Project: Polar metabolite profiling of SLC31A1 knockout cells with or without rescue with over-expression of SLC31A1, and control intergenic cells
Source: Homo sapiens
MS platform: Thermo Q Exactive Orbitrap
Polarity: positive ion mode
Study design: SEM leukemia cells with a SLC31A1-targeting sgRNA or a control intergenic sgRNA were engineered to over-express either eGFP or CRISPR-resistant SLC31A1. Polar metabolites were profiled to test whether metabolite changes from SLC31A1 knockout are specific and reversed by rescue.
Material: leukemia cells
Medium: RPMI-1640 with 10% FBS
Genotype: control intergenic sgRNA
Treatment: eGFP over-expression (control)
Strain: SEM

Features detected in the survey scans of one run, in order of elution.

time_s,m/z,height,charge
262,191.093,5.3e5,-
262,183.088,5.0e5,-
262,116.082,5.0e5,-
262,178.097,4.4e5,-
262,176.093,4.4e5,-
262,113.082,4.4e5,-
262,339.027,4.0e5,-
262,173.082,4.0e5,-
262,129.102,3.9e5,-
262,180.113,3.8e5,-
262,109.076,3.7e5,-
262,127.098,3.2e5,-
262,146.117,3.1e5,-
262,223.119,2.6e5,-
262,173.092,2.3e5,-
262,152.093,2.3e5,-
262,99.066,2.3e5,-
262,84.056,2.2e5,-
262,185.103,2.2e5,-
262,152.118,2.1e5,-
262,100.050,2.1e5,-
262,241.119,2.0e5,-
262,184.006,2.0e5,-
262,363.047,1.9e5,-
264,199.983,5.0e5,-
264,112.039,4.3e5,-
264,445.953,2.9e5,-
265,491.984,4.7e5,-
265,137.059,2.4e5,-
265,870.948,1.9e5,-
265,895.942,1.5e5,-
267,457.201,6.7e5,-
267,247.115,3.5e5,-
267,262.201,2.1e5,-
267,352.018,1.9e5,-
267,187.071,1.8e5,-
270,398.978,4.1e5,-
270,228.159,3.7e5,-
272,175.098,2.2e6,-
272,167.093,2.2e6,-
